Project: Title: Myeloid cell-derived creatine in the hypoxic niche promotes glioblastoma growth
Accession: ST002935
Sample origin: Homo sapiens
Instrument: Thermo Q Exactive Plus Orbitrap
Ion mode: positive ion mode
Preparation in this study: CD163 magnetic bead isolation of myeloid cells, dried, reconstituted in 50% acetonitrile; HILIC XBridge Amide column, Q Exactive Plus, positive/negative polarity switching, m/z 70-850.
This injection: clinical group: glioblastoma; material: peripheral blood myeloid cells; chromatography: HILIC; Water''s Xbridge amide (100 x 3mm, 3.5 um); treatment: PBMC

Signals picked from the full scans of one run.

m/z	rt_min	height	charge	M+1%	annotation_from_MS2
476.3065	3.99	1.4e6	1	23
432.2801	3.99	1.1e6	-	-
388.2539	3.99	1.0e6	1	19
496.3398	3.99	9.6e5	1	25
625.2823	3.99	4.8e5	1	28
669.3091	3.99	4.5e5	1	30
713.3345	3.99	4.2e5	-	-
365.1570	4.02	1.4e6	1	15
344.2276	4.02	1.0e6	1	13
81.0447	4.05	5.3e6	-	-
321.1308	4.05	6.8e5	1	12
300.2015	4.05	6.4e5	1	12
139.9146	4.09	4.2e5	-	-
277.1048	4.15	6.4e5	1	13
81.0447	4.18	5.8e6	-	-
116.0706	4.18	9.0e5	-	-
136.0618	4.18	7.4e5	-	-	C5H6N5+
118.0862	4.18	6.1e5	-	-	C5H12NO2+
90.0549	4.21	1.2e6	-	-
84.0637	4.21	6.9e5	-	-
83.0604	4.31	1.4e7	1	5
64.0159	4.31	1.0e6	-	-
233.0785	4.31	4.6e5	1	11
146.1651	4.34	8.4e5	1	8	spermidine, C7H19N3 [M+H]+
123.0552	4.37	6.0e5	-	-	C6H7N2O+
114.0662	4.41	1.6e6	-	-
136.9402	4.41	1.3e6	-	-
81.0447	4.44	6.0e6	-	-
84.0639	4.50	6.4e5	-	-
123.0552	4.50	5.5e5	-	-	C6H7N2O+
64.0159	4.63	1.0e6	-	-
79.0291	4.63	4.4e5	-	-
81.0447	4.66	6.5e6	-	-
79.9897	4.66	3.3e6	-	-
114.0662	4.66	1.8e6	-	-
95.0603	4.70	1.9e6	-	-	C5H7N2+
83.0603	4.73	1.5e7	1	5
81.0447	4.73	6.2e6	-	-
114.0662	4.76	1.6e6	1	6
84.0638	4.83	6.4e5	-	-
116.0705	4.95	8.1e5	-	-
81.0447	4.98	6.3e6	-	-
114.0661	5.05	1.7e6	-	-
64.0159	5.05	1.1e6	-	-
79.9897	5.17	3.4e6	-	-
79.0291	5.17	4.3e5	-	-
83.0603	5.24	1.4e7	-	-
79.0291	5.30	4.6e5	-	-
83.0603	5.33	1.5e7	1	4
81.0447	5.33	6.1e6	-	-
79.9897	5.33	3.3e6	-	-
114.0662	5.33	1.7e6	-	-
116.0705	5.33	9.0e5	-	-
136.0617	5.33	7.2e5	-	-	C5H6N5+
64.0160	5.43	1.1e6	-	-
79.0291	5.50	4.1e5	-	-
81.0447	5.53	5.9e6	-	-
136.9401	5.59	1.4e6	-	-
136.0618	5.59	7.5e5	-	-	C5H6N5+
118.0862	5.63	6.6e5	-	-	C5H12NO2+
84.0639	5.63	5.8e5	-	-
79.9897	5.69	3.5e6	-	-
84.0637	5.69	6.6e5	-	-
112.8956	5.69	4.3e5	-	-
146.1651	5.72	1.9e6	-	-	spermidine, C7H19N3 [M+H]+
118.0862	5.86	6.7e5	-	-
375.2612	5.86	6.4e5	2	39
749.5136	5.86	6.0e5	1	38
146.1651	5.89	2.5e6	-	-	spermidine, C7H19N3 [M+H]+
171.1491	5.89	1.7e6	1	9	C9H19N2O+
114.0662	5.89	1.5e6	-	-
90.0549	5.89	1.4e6	-	-
202.1801	5.92	5.0e6	1	13	4-Hydroxy-1-(2-hydroxyethyl)-2,2,6,6-tetramethylpiperidine, C11H23NO2 [M+H]+
123.0552	5.92	4.4e5	-	-	C6H7N2O+
79.9897	5.99	3.7e6	-	-
83.0603	6.12	1.2e7	1	5
116.0706	6.18	1.2e6	-	-
296.2143	6.18	9.9e5	2	29
591.4210	6.18	7.7e5	1	34
118.0862	6.18	7.6e5	-	-	C5H12NO2+
81.0448	6.22	4.3e6	-	-
79.9897	6.22	3.8e6	1	2
112.8957	6.22	4.2e5	-	-
64.0159	6.25	1.6e6	-	-
247.1441	6.25	4.4e5	1	14
83.0604	6.31	1.1e7	-	-
123.0552	6.31	4.2e5	-	-	C6H7N2O+
116.0706	6.41	1.3e6	-	-
146.1651	6.45	4.6e6	1	7	spermidine, C7H19N3 [M+H]+
105.0423	6.45	1.8e6	1	5	C4H6N2Na+
114.0662	6.45	1.5e6	-	-
79.9897	6.48	3.7e6	-	-
136.9402	6.48	1.5e6	1	2
245.2336	6.48	1.4e6	1	13	N1-acetylspermine, C12H28N4O [M+H]+
120.9662	6.48	8.0e5	-	-
118.0862	6.51	7.1e5	-	-	C5H12NO2+
81.0447	6.55	4.1e6	-	-
146.1175	6.55	4.0e6	1	7	C7H16NO2+
132.1019	6.55	2.1e6	-	-
105.0423	6.55	2.0e6	1	5
64.0160	6.55	1.9e6	1	2
90.0549	6.55	1.7e6	-	-
114.0662	6.55	1.6e6	-	-
116.0706	6.55	1.5e6	-	-
95.0603	6.55	1.1e6	-	-	C5H7N2+
241.0495	6.55	7.3e5	-	-
122.0811	6.55	4.4e5	1	6
153.0901	6.58	1.4e6	1	3
117.1134	6.58	9.5e5	-	-	C4H13N4+
112.8957	6.58	5.6e5	-	-
150.1124	6.65	4.3e5	-	-
84.0638	6.68	4.2e5	-	-
150.1124	6.74	9.4e5	1	6
158.1539	6.84	1.0e6	1	10
64.0160	6.84	6.9e5	-	-
118.0862	6.91	5.4e5	-	-
130.0499	6.97	4.4e5	1	6
713.0657	7.01	7.6e6	1	9
711.0687	7.01	6.5e6	1	9
717.0598	7.01	3.5e6	1	7
709.0718	7.01	3.2e6	1	9
707.0748	7.01	8.0e5	-	-
185.1648	7.01	5.6e5	-	-
716.0603	7.01	4.7e5	-	-
631.8027	7.04	2.9e6	1	13
721.0540	7.04	4.9e5	1	7
147.0764	7.07	4.5e5	-	-
95.0603	7.14	8.6e5	-	-	C5H7N2+
83.0603	7.17	9.5e6	-	-
79.9897	7.17	2.1e6	-	-
64.0159	7.17	1.5e6	-	-
232.1543	7.21	4.2e6	1	11	C11H22NO4+
123.0552	7.21	4.9e5	-	-	C6H6N2O [M+H]+
81.0448	7.27	3.4e6	-	-
64.0160	7.31	2.0e6	-	-
116.0706	7.31	1.9e6	-	-	C5H10NO2+
105.0423	7.31	1.9e6	-	-
166.0862	7.31	8.0e5	1	9	C9H12NO2+
158.1539	7.31	4.4e5	1	10
95.0603	7.34	9.9e5	-	-
112.8957	7.34	5.9e5	-	-
96.9218	7.34	4.5e5	-	-
83.0603	7.37	9.6e6	-	-
114.0662	7.37	1.4e6	-	-
136.9402	7.37	6.2e5	-	-
132.1019	7.44	3.8e6	1	7	C6H14NO2+
81.0447	7.47	3.7e6	-	-
153.0901	7.47	2.9e6	1	4
90.0550	7.47	2.1e6	-	-
117.1134	7.47	2.0e6	1	4	C4H13N4+
136.0618	7.47	8.2e5	-	-	C5H6N5+
123.0553	7.51	4.5e5	-	-	C6H7N2O+
116.0706	7.54	2.0e6	-	-	C5H10NO2+
95.0604	7.54	9.2e5	-	-
146.1652	7.57	6.0e6	-	-	spermidine, C7H19N3 [M+H]+
114.0662	7.61	1.4e6	-	-
120.9662	7.61	5.4e5	-	-
79.9897	7.64	3.8e6	-	-
434.3124	7.71	1.1e6	1	25
117.1135	7.71	5.9e5	-	-
116.0706	7.77	1.9e6	-	-	C5H10NO2+
114.0662	7.77	1.5e6	-	-
81.0447	7.81	3.6e6	-	-
95.0603	7.81	9.7e5	-	-	C5H7N2+
218.1386	7.81	9.2e5	1	8
84.0637	7.81	4.9e5	-	-
104.1069	7.84	1.9e7	1	6
222.0549	7.87	1.3e6	1	9
112.8957	7.87	5.1e5	-	-
104.1069	7.91	2.2e7	1	5
83.0603	7.91	1.1e7	-	-
79.9897	7.91	5.0e6	-	-
64.0160	7.91	2.9e6	-	-
105.0423	7.91	2.9e6	1	4
181.0284	7.91	2.7e6	1	6
116.0706	7.91	2.3e6	1	5	C5H10NO2+
114.0662	7.91	1.7e6	-	-
136.9402	7.91	1.5e6	1	3
241.0495	7.91	1.4e6	1	11
139.0502	7.91	1.2e6	1	7
120.9662	7.91	9.0e5	1	5
136.0618	7.91	8.6e5	-	-	C5H6N5+
200.0229	7.91	7.7e5	-	-
222.0050	7.91	4.5e5	1	8
165.0509	7.91	4.3e5	1	12
146.1651	7.94	9.1e6	1	0	spermidine, C7H19N3 [M+H]+
118.0860	7.97	2.5e6	-	-
129.1386	7.97	8.0e5	1	5	C7H17N2+
147.1685	7.97	7.0e5	1	4
81.0447	8.01	4.0e6	-	-
158.1651	8.01	6.2e5	1	9
123.0552	8.01	4.8e5	-	-	C6H7N2O+
83.0604	8.04	9.6e6	-	-
116.0706	8.04	1.9e6	-	-
118.0862	8.07	3.1e7	1	5
156.0420	8.07	1.1e6	-	-
194.1175	8.07	8.6e5	-	-
144.1019	8.07	6.6e5	1	7
104.1069	8.11	3.3e6	-	-
140.0682	8.11	7.1e5	-	-
